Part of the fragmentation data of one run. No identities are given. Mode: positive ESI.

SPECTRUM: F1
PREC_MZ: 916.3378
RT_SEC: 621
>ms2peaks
- (59.063 3)
- (575.496 1)
- (610.870 2)
- (610.897 1)
- (611.877 37)
- (612.884 33)
- (613.892 11)
- (614.891 1)
- (913.427 1)
- (916.339 100)

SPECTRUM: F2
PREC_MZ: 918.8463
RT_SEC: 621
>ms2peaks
- (88.114 28)
- (612.889 1)
- (613.890 14)
- (614.893 9)
- (858.755 1)
- (915.913 1)
- (918.844 100)

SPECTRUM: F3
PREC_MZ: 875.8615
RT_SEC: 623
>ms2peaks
- (263.238 8)
- (264.241 4)
- (265.253 4)
- (313.275 4)
- (339.290 3)
- (573.488 5)
- (574.491 10)
- (575.502 75)
- (576.505 99)
- (577.516 66)
- (578.520 84)
- (601.517 71)
- (602.521 100)
- (603.535 21)
- (604.535 40)
- (840.753 8)
- (858.762 48)
- (872.994 6)

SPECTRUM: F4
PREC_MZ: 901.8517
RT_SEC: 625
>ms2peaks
- (263.237 7)
- (265.252 7)
- (266.256 3)
- (339.289 7)
- (340.293 4)
- (576.505 3)
- (599.501 13)
- (600.504 23)
- (601.515 79)
- (602.518 100)
- (603.531 58)
- (604.533 76)
- (606.546 4)
- (628.536 5)
- (630.552 4)
- (866.764 12)
- (884.772 69)
- (898.924 7)

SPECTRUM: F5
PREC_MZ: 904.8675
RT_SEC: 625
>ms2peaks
- (265.250 2)
- (266.257 2)
- (340.291 1)
- (576.500 1)
- (577.511 1)
- (600.505 1)
- (601.514 6)
- (602.521 21)
- (603.528 55)
- (604.533 100)
- (605.538 96)
- (606.544 29)
- (607.547 19)
- (631.556 2)
- (869.780 2)
- (886.783 1)
- (887.786 23)
- (901.926 3)

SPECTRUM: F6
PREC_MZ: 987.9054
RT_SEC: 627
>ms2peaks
- (88.113 1)
- (102.129 21)
- (103.132 4)
- (116.145 4)
- (117.148 1)
- (184.074 3)
- (872.708 10)
- (886.724 5)
- (900.738 39)
- (905.753 7)
- (984.756 1)
- (987.907 100)

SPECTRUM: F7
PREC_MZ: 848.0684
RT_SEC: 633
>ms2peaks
- (184.074 16)
- (547.473 20)
- (548.478 41)
- (549.481 9)
- (550.487 51)
- (551.532 11)
- (573.485 25)
- (574.491 56)
- (575.501 71)
- (576.506 100)
- (577.511 13)
- (601.516 7)
- (602.513 8)
- (662.607 23)
- (663.611 12)
- (760.579 57)
- (760.604 24)
- (830.733 41)

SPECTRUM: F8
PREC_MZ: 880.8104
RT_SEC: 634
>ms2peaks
- (576.505 1)
- (577.513 4)
- (578.520 12)
- (579.525 24)
- (580.528 29)
- (581.531 18)
- (582.545 2)
- (583.547 1)
- (603.532 1)
- (604.539 5)
- (605.540 13)
- (606.544 18)
- (607.548 13)
- (608.559 1)
- (609.567 1)
- (863.785 2)
- (878.003 1)
- (880.813 100)

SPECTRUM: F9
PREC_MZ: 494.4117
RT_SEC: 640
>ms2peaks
- (60.085 5)
- (88.115 11)
- (102.129 100)
- (103.133 54)
- (104.132 9)
- (121.099 2)
- (353.298 3)
- (368.179 5)
- (420.417 5)
- (421.241 4)
- (477.465 17)
- (477.493 15)
- (494.409 60)

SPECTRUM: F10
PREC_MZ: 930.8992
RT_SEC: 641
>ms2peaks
- (265.253 2)
- (575.501 3)
- (600.508 3)
- (601.516 13)
- (602.523 9)
- (603.532 71)
- (604.536 3)
- (605.543 5)
- (629.547 11)
- (630.553 11)
- (631.563 100)
- (632.570 11)
- (633.576 22)
- (657.580 3)
- (659.595 2)
- (895.800 3)
- (913.815 20)
- (927.860 3)

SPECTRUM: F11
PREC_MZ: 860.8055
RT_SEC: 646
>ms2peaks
- (184.074 3)
- (339.291 1)
- (561.521 53)
- (563.538 100)
- (565.553 4)
- (573.484 5)
- (575.500 12)
- (577.514 4)
- (579.527 3)
- (587.540 28)
- (589.519 3)
- (589.558 13)
- (591.562 1)
- (601.517 18)
- (603.535 13)
- (675.628 5)
- (843.776 23)
- (860.800 96)

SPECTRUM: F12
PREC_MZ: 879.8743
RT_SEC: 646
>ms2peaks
- (239.238 3)
- (265.253 4)
- (266.257 2)
- (267.270 2)
- (549.487 2)
- (550.490 3)
- (551.503 8)
- (552.507 14)
- (577.517 74)
- (578.521 97)
- (579.532 67)
- (580.535 86)
- (605.548 71)
- (606.552 100)
- (607.568 2)
- (608.564 6)
- (862.792 8)
- (877.007 5)

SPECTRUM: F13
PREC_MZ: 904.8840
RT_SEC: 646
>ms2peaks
- (265.252 9)
- (339.289 5)
- (341.305 4)
- (575.502 9)
- (577.515 53)
- (603.531 81)
- (604.561 3)
- (605.142 4)
- (605.546 100)
- (606.585 8)
- (606.972 8)
- (607.165 9)
- (607.350 6)
- (607.547 13)
- (631.562 57)
- (633.581 9)
- (887.802 26)
- (901.943 7)

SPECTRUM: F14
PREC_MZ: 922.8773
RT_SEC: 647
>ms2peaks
- (88.113 12)
- (577.515 4)
- (578.522 2)
- (580.536 2)
- (603.530 5)
- (605.548 6)
- (606.581 1)
- (607.354 1)
- (607.544 2)
- (621.570 2)
- (622.584 1)
- (631.564 4)
- (633.582 2)
- (739.658 1)
- (863.643 2)
- (904.834 4)
- (919.906 1)
- (922.874 100)

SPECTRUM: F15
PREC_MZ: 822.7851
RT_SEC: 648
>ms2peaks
- (239.238 2)
- (313.277 1)
- (522.457 2)
- (523.471 16)
- (523.508 10)
- (535.504 1)
- (537.525 5)
- (547.491 2)
- (548.468 2)
- (549.488 100)
- (549.559 1)
- (550.484 4)
- (551.504 34)
- (563.537 10)
- (576.499 2)
- (577.516 22)
- (805.748 4)
- (805.778 2)

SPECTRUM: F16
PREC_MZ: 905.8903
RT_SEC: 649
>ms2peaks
- (265.253 5)
- (266.257 2)
- (575.502 9)
- (576.506 36)
- (577.517 19)
- (578.521 30)
- (603.532 60)
- (604.536 79)
- (605.547 77)
- (606.550 100)
- (607.569 14)
- (608.565 24)
- (631.564 20)
- (632.567 38)
- (633.582 2)
- (634.584 6)
- (888.807 17)
- (902.941 6)

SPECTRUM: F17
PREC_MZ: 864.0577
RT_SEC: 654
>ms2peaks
- (562.529 2)
- (563.540 51)
- (564.543 100)
- (565.554 2)
- (566.559 5)
- (575.507 1)
- (576.509 2)
- (577.519 8)
- (578.521 16)
- (589.555 27)
- (590.559 62)
- (591.572 3)
- (592.575 7)
- (603.532 4)
- (604.539 9)
- (846.799 23)

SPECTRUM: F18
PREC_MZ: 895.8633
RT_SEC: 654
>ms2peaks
- (548.550 13)
- (578.518 45)
- (579.525 94)
- (580.528 74)
- (581.537 13)
- (592.543 21)
- (593.541 56)
- (594.547 98)
- (595.558 85)
- (596.558 75)
- (607.558 27)
- (608.560 33)
- (620.570 42)
- (621.572 94)
- (622.570 100)
- (712.626 26)
- (836.622 36)
- (878.815 12)

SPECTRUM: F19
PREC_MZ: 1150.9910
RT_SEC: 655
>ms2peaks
- (549.495 3)
- (551.507 3)
- (571.476 3)
- (573.478 2)
- (575.505 3)
- (577.521 3)
- (595.471 2)
- (597.489 5)
- (599.503 3)
- (601.515 4)
- (851.715 20)
- (853.728 15)
- (855.748 2)
- (877.725 25)
- (879.723 3)
- (879.758 2)
- (1133.967 2)
- (1150.992 100)

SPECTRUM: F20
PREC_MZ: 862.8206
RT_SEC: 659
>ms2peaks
- (537.522 1)
- (547.465 2)
- (549.487 2)
- (561.523 7)
- (563.537 62)
- (565.554 72)
- (575.500 20)
- (577.515 19)
- (589.554 62)
- (591.567 19)
- (603.532 11)
- (605.551 8)
- (617.586 6)
- (619.597 2)
- (761.591 3)
- (845.789 14)
- (853.845 2)
- (862.811 100)

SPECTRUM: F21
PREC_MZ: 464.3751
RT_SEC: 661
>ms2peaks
- (74.098 44)
- (88.112 19)
- (102.125 1)
- (102.130 4)
- (149.023 1)
- (165.037 2)
- (225.122 1)
- (341.022 6)
- (343.017 6)
- (431.094 13)
- (447.098 9)
- (447.127 6)
- (464.369 100)

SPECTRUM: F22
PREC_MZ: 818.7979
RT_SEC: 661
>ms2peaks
- (184.073 51)
- (185.075 7)
- (339.288 7)
- (519.508 8)
- (521.455 22)
- (521.528 60)
- (545.457 8)
- (545.527 21)
- (547.472 64)
- (547.547 21)
- (573.487 15)
- (573.556 12)
- (633.580 34)
- (703.658 27)
- (731.578 26)
- (760.587 100)
- (801.684 8)
- (818.790 97)

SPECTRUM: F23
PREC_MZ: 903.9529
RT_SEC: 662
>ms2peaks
- (184.072 1)
- (265.254 1)
- (339.287 1)
- (576.507 2)
- (601.517 4)
- (602.521 9)
- (603.533 54)
- (604.536 100)
- (605.546 5)
- (606.549 10)
- (630.549 2)
- (632.566 1)
- (816.642 1)
- (845.684 2)
- (886.787 8)
- (900.923 1)

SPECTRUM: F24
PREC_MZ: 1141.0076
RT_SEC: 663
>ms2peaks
- (502.293 12)
- (503.294 13)
- (504.295 4)
- (575.504 5)
- (577.520 3)
- (585.486 5)
- (587.502 9)
- (589.514 3)
- (599.501 4)
- (601.519 6)
- (752.557 3)
- (753.559 8)
- (754.563 9)
- (841.724 16)
- (843.747 7)
- (867.742 27)
- (869.758 12)
- (1141.004 100)

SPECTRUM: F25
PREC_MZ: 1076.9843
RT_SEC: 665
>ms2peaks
- (313.272 4)
- (521.456 13)
- (523.476 35)
- (547.469 72)
- (549.484 78)
- (551.503 100)
- (575.496 17)
- (577.516 28)
- (579.526 5)
- (777.695 11)
- (803.708 73)
- (831.736 8)
- (991.851 29)
- (999.795 22)
- (1016.792 6)
- (1029.841 18)
- (1058.925 18)
- (1059.934 25)

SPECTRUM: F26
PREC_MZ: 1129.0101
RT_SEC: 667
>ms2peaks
- (261.220 1)
- (547.474 1)
- (549.488 3)
- (551.501 2)
- (573.487 12)
- (575.503 26)
- (577.519 11)
- (599.502 9)
- (601.519 9)
- (603.532 5)
- (829.727 11)
- (831.745 6)
- (837.731 2)
- (855.743 46)
- (857.753 6)
- (883.773 1)
- (1111.979 7)
- (1129.009 100)

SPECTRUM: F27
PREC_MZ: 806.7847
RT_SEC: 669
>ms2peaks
- (184.072 28)
- (415.319 4)
- (417.337 6)
- (507.513 16)
- (533.527 73)
- (535.468 8)
- (535.544 56)
- (549.491 5)
- (561.484 8)
- (561.529 6)
- (561.563 12)
- (563.560 6)
- (578.535 6)
- (689.637 12)
- (691.651 100)
- (719.524 3)
- (771.493 3)
- (804.051 3)

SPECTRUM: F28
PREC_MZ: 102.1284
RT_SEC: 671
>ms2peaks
- (53.005 1)
- (57.074 1)
- (57.899 1)
- (58.068 14)
- (59.900 1)
- (60.048 48)
- (60.085 40)
- (61.068 1)
- (72.084 3)
- (74.099 10)
- (84.084 1)
- (102.130 100)

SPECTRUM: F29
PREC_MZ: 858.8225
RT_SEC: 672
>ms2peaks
- (184.073 100)
- (559.545 32)
- (561.560 53)
- (563.580 9)
- (585.553 11)
- (587.499 7)
- (587.574 5)
- (717.663 5)
- (841.767 6)
- (841.801 5)

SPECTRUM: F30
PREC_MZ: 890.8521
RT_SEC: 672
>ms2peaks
- (547.471 1)
- (563.546 2)
- (575.503 21)
- (577.516 5)
- (589.551 7)
- (590.528 1)
- (591.512 2)
- (591.568 47)
- (593.585 92)
- (603.531 8)
- (605.542 2)
- (617.585 64)
- (619.602 22)
- (645.619 3)
- (789.621 1)
- (873.824 12)
- (890.845 100)

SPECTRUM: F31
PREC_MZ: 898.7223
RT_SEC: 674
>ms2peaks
- (184.073 9)
- (263.238 2)
- (339.292 3)
- (597.487 2)
- (599.503 60)
- (601.517 100)
- (601.584 2)
- (603.533 8)
- (713.641 4)
- (863.747 2)
- (881.753 35)

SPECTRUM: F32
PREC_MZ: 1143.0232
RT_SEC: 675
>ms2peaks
- (573.489 2)
- (575.508 5)
- (577.520 9)
- (587.502 10)
- (589.527 2)
- (599.505 3)
- (601.524 3)
- (603.533 5)
- (613.518 3)
- (841.741 3)
- (843.738 3)
- (843.767 4)
- (845.756 2)
- (855.733 3)
- (869.756 30)
- (869.812 3)
- (871.790 3)
- (1143.025 100)

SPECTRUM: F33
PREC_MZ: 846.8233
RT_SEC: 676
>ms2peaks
- (184.074 16)
- (185.078 3)
- (263.235 2)
- (547.473 36)
- (547.543 6)
- (549.486 46)
- (549.561 32)
- (573.488 54)
- (573.561 21)
- (575.503 100)
- (575.574 6)
- (577.520 3)
- (601.519 13)
- (661.611 32)
- (788.594 2)
- (788.618 4)
- (829.727 13)
- (844.038 2)

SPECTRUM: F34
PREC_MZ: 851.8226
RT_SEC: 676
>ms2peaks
- (549.484 2)
- (550.494 3)
- (551.501 25)
- (552.506 40)
- (577.519 46)
- (578.522 100)
- (579.528 3)
- (580.546 2)
- (778.728 3)
- (778.751 2)
- (849.042 2)

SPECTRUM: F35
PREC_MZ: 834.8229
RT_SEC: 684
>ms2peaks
- (533.528 3)
- (535.474 4)
- (535.548 38)
- (537.493 7)
- (549.491 5)
- (561.484 8)
- (561.562 58)
- (563.507 8)
- (563.577 22)
- (575.506 10)
- (577.519 3)
- (577.591 4)
- (591.603 5)
- (672.642 3)
- (719.694 3)
- (747.494 5)
- (817.805 5)
- (834.818 100)

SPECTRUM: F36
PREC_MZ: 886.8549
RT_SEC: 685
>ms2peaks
- (184.073 26)
- (559.542 4)
- (561.562 2)
- (587.501 7)
- (587.570 38)
- (589.514 7)
- (589.589 61)
- (599.500 3)
- (601.521 7)
- (603.536 1)
- (613.595 2)
- (615.607 1)
- (701.629 2)
- (851.815 1)
- (869.751 3)
- (869.834 10)
- (883.921 2)
- (886.854 100)

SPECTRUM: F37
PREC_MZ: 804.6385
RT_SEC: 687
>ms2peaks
- (413.268 10)
- (414.271 9)
- (505.362 1)
- (689.643 100)
- (787.622 4)
- (804.647 30)

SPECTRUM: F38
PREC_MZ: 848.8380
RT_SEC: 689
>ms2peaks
- (533.530 5)
- (549.487 51)
- (549.560 22)
- (550.493 2)
- (551.503 27)
- (561.562 2)
- (563.574 2)
- (574.492 2)
- (575.504 100)
- (575.574 23)
- (576.505 4)
- (577.519 53)
- (577.590 18)
- (589.593 2)
- (603.533 7)
- (663.620 2)
- (761.587 7)
- (831.740 5)

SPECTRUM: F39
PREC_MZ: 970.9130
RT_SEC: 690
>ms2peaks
- (88.114 6)
- (184.074 2)
- (601.517 20)
- (603.542 2)
- (671.632 65)
- (673.649 100)
- (697.644 3)
- (953.890 33)
- (967.772 3)
- (967.809 3)

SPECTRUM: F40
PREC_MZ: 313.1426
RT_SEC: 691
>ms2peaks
- (65.039 5)
- (84.080 2)
- (88.114 2)
- (88.121 2)
- (91.056 93)
- (105.032 5)
- (121.028 2)
- (149.024 100)
- (176.119 3)
- (205.090 34)
- (212.070 3)
- (212.145 5)
- (221.170 6)
- (252.910 5)
- (269.025 7)
- (296.154 5)
- (296.194 20)
- (296.231 7)

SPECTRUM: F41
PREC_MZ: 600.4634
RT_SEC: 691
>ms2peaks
- (89.058 2)
- (133.087 4)
- (177.117 2)
- (209.087 3)
- (221.138 3)
- (283.096 3)
- (355.067 1)
- (355.086 2)
- (383.302 2)
- (383.319 10)
- (415.254 25)
- (439.381 9)
- (495.416 2)
- (505.146 2)
- (505.159 5)
- (583.434 1)
- (583.453 1)
- (600.472 100)

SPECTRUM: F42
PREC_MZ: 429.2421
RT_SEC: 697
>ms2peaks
- (88.114 10)
- (102.129 9)
- (103.131 6)
- (149.104 3)
- (163.114 6)
- (165.090 25)
- (175.111 2)
- (177.089 3)
- (191.104 3)
- (205.125 6)
- (321.218 2)
- (324.997 3)
- (342.214 4)
- (369.055 3)
- (383.325 5)
- (383.363 3)
- (411.344 2)
- (429.240 100)

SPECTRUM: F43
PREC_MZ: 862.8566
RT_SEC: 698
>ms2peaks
- (519.517 4)
- (533.530 10)
- (535.546 3)
- (547.543 4)
- (561.561 5)
- (563.502 8)
- (563.575 36)
- (575.503 3)
- (575.574 4)
- (577.520 4)
- (577.592 3)
- (589.519 5)
- (589.591 39)
- (591.606 44)
- (603.536 3)
- (761.582 2)
- (845.832 2)
- (862.856 100)

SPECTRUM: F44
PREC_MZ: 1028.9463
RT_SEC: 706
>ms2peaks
- (519.440 1)
- (547.471 1)
- (573.490 3)
- (575.507 1)
- (601.517 12)
- (603.536 1)
- (615.537 1)
- (629.550 1)
- (701.644 1)
- (715.656 1)
- (729.673 12)
- (731.689 17)
- (743.680 1)
- (755.693 1)
- (757.707 5)
- (783.727 1)
- (1011.933 3)
- (1028.958 100)

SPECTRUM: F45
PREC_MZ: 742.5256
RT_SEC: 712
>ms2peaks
- (203.179 1)
- (269.226 3)
- (287.237 7)
- (341.305 14)
- (395.309 2)
- (421.271 5)
- (441.238 1)
- (469.358 1)
- (559.476 1)
- (601.517 12)
- (625.526 2)
- (627.534 100)
- (689.485 1)
- (689.510 1)
- (707.515 2)
- (725.511 22)

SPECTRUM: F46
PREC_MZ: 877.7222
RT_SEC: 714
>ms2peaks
- (575.502 5)
- (576.505 7)
- (577.518 51)
- (578.523 95)
- (579.524 3)
- (580.533 4)
- (595.469 2)
- (597.487 3)
- (603.534 27)
- (604.538 60)
- (605.545 3)
- (606.549 3)
- (623.500 2)
- (692.655 3)
- (860.776 4)
- (874.933 2)
- (877.722 100)

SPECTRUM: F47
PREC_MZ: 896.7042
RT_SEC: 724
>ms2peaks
- (184.073 1)
- (207.998 2)
- (597.485 2)
- (599.503 7)
- (601.520 2)
- (689.640 2)
- (691.649 1)
- (711.624 2)
- (713.630 2)
- (809.602 1)
- (811.601 2)
- (836.622 1)
- (837.621 3)
- (879.742 3)
- (896.705 100)

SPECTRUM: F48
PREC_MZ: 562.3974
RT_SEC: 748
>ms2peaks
- (88.114 20)
- (102.127 2)
- (502.118 5)
- (504.201 1)
- (545.368 1)
- (562.400 100)

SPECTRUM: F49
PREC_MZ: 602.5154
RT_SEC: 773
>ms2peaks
- (88.113 28)
- (133.086 1)
- (212.120 3)
- (283.094 1)
- (357.062 1)
- (384.329 1)
- (415.252 2)
- (416.258 3)
- (417.255 2)
- (439.360 1)
- (507.145 2)
- (507.163 3)
- (525.216 3)
- (537.258 2)
- (555.252 4)
- (585.447 2)
- (585.471 1)
- (602.521 100)

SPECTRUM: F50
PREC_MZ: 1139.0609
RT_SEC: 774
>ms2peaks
- (502.288 1)
- (601.519 13)
- (615.537 1)
- (752.558 1)
- (839.786 17)
- (841.802 16)
- (853.798 1)
- (867.809 1)
- (1122.042 5)
- (1139.068 100)

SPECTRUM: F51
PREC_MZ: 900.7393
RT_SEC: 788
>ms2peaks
- (184.074 9)
- (263.238 1)
- (339.289 1)
- (599.503 3)
- (600.507 2)
- (601.519 100)
- (602.525 3)
- (603.533 51)
- (715.658 2)
- (865.760 2)
- (883.774 14)
- (897.910 2)

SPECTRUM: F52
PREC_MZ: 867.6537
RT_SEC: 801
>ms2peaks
- (146.980 1)
- (579.538 1)
- (580.535 1)
- (599.501 2)
- (662.618 1)
- (682.585 1)
- (684.598 4)
- (723.493 4)
- (782.567 22)
- (808.590 6)
- (867.663 100)

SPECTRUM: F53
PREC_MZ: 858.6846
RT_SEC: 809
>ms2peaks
- (184.073 10)
- (561.486 1)
- (573.488 1)
- (673.612 2)
- (763.504 1)
- (773.526 3)
- (793.550 1)
- (798.505 1)
- (798.539 1)
- (855.967 1)
- (858.692 100)

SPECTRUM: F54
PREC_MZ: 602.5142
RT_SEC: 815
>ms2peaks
- (88.114 39)
- (89.063 1)
- (102.132 1)
- (133.082 1)
- (212.118 7)
- (357.071 1)
- (413.273 1)
- (416.257 2)
- (417.262 2)
- (507.151 1)
- (507.173 1)
- (525.214 5)
- (525.896 2)
- (537.247 3)
- (542.236 1)
- (555.255 1)
- (567.472 1)
- (602.520 100)

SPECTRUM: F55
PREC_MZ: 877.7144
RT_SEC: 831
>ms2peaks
- (575.501 4)
- (576.507 7)
- (577.518 51)
- (578.521 100)
- (579.526 3)
- (580.535 4)
- (597.486 2)
- (603.534 28)
- (604.538 58)
- (605.546 3)
- (606.549 3)
- (692.653 4)
- (860.780 5)

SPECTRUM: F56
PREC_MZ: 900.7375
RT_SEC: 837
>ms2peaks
- (184.074 8)
- (265.253 1)
- (339.290 1)
- (599.503 3)
- (600.506 2)
- (601.518 100)
- (602.521 3)
- (603.533 53)
- (715.657 2)
- (865.764 2)
- (883.773 15)
- (897.916 2)

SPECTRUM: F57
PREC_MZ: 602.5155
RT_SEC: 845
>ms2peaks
- (88.113 42)
- (212.118 7)
- (369.356 1)
- (384.317 1)
- (413.269 1)
- (415.251 1)
- (416.262 2)
- (417.261 2)
- (441.384 1)
- (507.153 1)
- (525.216 4)
- (525.871 1)
- (537.250 2)
- (542.175 1)
- (567.334 1)
- (567.471 1)
- (585.450 2)
- (602.516 100)

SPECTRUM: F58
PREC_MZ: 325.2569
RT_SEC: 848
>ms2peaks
- (84.083 4)
- (88.114 100)
- (102.128 5)
- (181.062 4)
- (196.144 4)
- (208.169 7)
- (223.107 13)
- (224.107 4)
- (224.145 4)
- (224.178 7)
- (238.155 19)
- (242.188 11)
- (264.995 13)
- (266.184 7)
- (283.172 6)
- (308.196 4)
- (308.263 4)
- (325.261 84)

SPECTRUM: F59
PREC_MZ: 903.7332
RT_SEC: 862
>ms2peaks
- (575.503 1)
- (576.505 2)
- (601.519 5)
- (602.523 8)
- (603.533 49)
- (604.534 100)
- (605.546 5)
- (606.552 9)
- (621.488 2)
- (623.503 2)
- (630.561 2)
- (718.677 2)
- (816.654 1)
- (845.691 3)
- (886.792 6)
- (900.924 2)
- (903.728 65)

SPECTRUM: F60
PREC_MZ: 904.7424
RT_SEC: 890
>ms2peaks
- (577.515 4)
- (602.523 2)
- (603.532 23)
- (604.537 21)
- (605.545 50)
- (606.561 2)
- (607.560 2)
- (622.487 1)
- (624.504 1)
- (627.529 1)
- (631.565 4)
- (817.559 2)
- (817.645 1)
- (844.547 1)
- (846.691 1)
- (887.800 3)
- (904.745 100)

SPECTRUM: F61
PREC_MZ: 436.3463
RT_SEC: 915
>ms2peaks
- (71.087 2)
- (88.113 21)
- (102.129 9)
- (149.023 36)
- (167.033 5)
- (261.153 2)
- (263.054 3)
- (271.974 6)
- (279.157 5)
- (348.035 2)
- (349.185 6)
- (353.180 3)
- (353.221 3)
- (391.284 42)
- (401.345 2)
- (419.242 2)
- (419.316 19)
- (436.340 100)

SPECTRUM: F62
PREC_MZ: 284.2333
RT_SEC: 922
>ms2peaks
- (88.114 100)
- (102.129 6)
- (114.962 7)
- (133.088 4)
- (155.083 4)
- (163.969 6)
- (197.132 10)
- (199.181 19)
- (201.160 8)
- (224.137 4)
- (225.124 7)
- (239.148 20)
- (242.147 9)
- (242.185 5)
- (266.187 12)
- (267.144 20)
- (267.233 7)
- (284.234 67)

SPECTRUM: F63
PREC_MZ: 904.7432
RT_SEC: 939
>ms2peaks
- (265.252 1)
- (577.517 6)
- (601.519 1)
- (602.520 2)
- (603.534 27)
- (604.539 25)
- (605.545 56)
- (606.548 2)
- (607.560 2)
- (623.505 1)
- (624.501 2)
- (631.562 5)
- (817.547 1)
- (817.643 3)
- (819.508 1)
- (819.697 1)
- (887.795 4)
- (904.744 100)

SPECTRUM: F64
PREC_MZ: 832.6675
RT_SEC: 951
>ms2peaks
- (184.073 1)
- (561.491 1)
- (604.533 1)
- (647.596 3)
- (649.529 1)
- (659.596 2)
- (691.655 2)
- (717.676 11)
- (731.578 1)
- (745.479 4)
- (747.501 3)
- (769.462 1)
- (769.507 1)
- (772.502 1)
- (772.539 1)
- (774.539 1)
- (830.005 1)
- (832.665 100)

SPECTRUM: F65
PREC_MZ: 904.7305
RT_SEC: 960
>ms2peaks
- (265.249 2)
- (575.487 4)
- (577.517 8)
- (601.501 2)
- (602.518 4)
- (603.532 49)
- (603.591 2)
- (604.538 49)
- (605.545 100)
- (606.550 3)
- (607.564 4)
- (622.481 2)
- (624.497 2)
- (631.558 10)
- (633.560 2)
- (844.536 2)
- (887.798 6)
- (901.877 2)

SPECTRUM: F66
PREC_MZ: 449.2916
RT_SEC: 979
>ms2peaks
- (59.063 100)
- (88.114 2)
- (102.129 4)
- (350.341 2)
- (368.342 2)
- (389.016 2)
- (449.289 81)

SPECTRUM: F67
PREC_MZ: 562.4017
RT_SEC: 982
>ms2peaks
- (88.114 19)
- (102.130 2)
- (427.305 1)
- (441.209 1)
- (475.293 2)
- (477.223 4)
- (479.198 2)
- (482.164 1)
- (482.407 3)
- (502.246 3)
- (503.207 1)
- (504.266 1)
- (504.290 1)
- (544.361 1)
- (545.133 1)
- (545.381 2)
- (560.598 2)
- (562.401 100)

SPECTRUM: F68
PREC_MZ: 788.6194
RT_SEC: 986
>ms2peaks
- (184.073 14)
- (603.535 13)
- (690.646 1)
- (786.102 1)
- (788.615 100)

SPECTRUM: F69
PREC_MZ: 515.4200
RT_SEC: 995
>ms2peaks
- (55.022 1)
- (59.064 1)
- (88.114 16)
- (89.007 1)
- (89.115 2)
- (102.128 10)
- (115.020 2)
- (125.110 2)
- (143.015 13)
- (161.024 1)
- (321.206 3)
- (329.213 15)
- (413.270 4)
- (414.274 8)
- (437.213 4)
- (455.092 1)
- (455.223 12)
- (515.418 100)

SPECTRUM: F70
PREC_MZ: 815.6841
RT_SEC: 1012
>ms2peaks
- (184.073 18)
- (185.075 1)
- (339.288 1)
- (390.272 1)
- (587.539 1)
- (630.551 1)
- (661.615 2)
- (728.554 4)
- (797.678 1)
- (813.058 1)
- (815.692 100)

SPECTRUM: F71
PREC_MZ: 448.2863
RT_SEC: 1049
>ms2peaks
- (88.114 28)
- (102.129 11)
- (149.023 7)
- (150.028 4)
- (167.031 3)
- (283.961 4)
- (327.956 6)
- (328.046 3)
- (343.956 6)
- (365.229 4)
- (367.335 10)
- (378.920 8)
- (385.343 4)
- (388.018 5)
- (396.924 3)
- (413.290 11)
- (413.343 4)
- (448.293 100)

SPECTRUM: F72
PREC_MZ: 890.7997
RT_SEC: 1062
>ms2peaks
- (59.064 2)
- (88.113 1)
- (575.504 1)
- (577.517 2)
- (591.535 11)
- (603.539 4)
- (617.553 2)
- (705.573 3)
- (705.654 3)
- (705.681 1)
- (789.606 2)
- (803.547 13)
- (808.565 2)
- (808.590 1)
- (830.492 1)
- (830.538 1)
- (831.577 2)
- (890.805 100)

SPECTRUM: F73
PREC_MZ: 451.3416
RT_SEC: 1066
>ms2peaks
- (59.063 23)
- (60.067 6)
- (88.114 7)
- (102.129 11)
- (347.014 1)
- (352.357 5)
- (373.956 1)
- (390.992 2)
- (391.006 2)
- (391.048 1)
- (451.344 100)

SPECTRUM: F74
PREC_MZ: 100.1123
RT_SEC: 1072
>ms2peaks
- (53.042 4)
- (55.058 100)
- (58.068 2)
- (83.088 87)
- (100.115 98)

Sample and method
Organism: Mus musculus
Genotype: db/m
Health: control
Material: sciatic nerve
Enos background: +/+
Project: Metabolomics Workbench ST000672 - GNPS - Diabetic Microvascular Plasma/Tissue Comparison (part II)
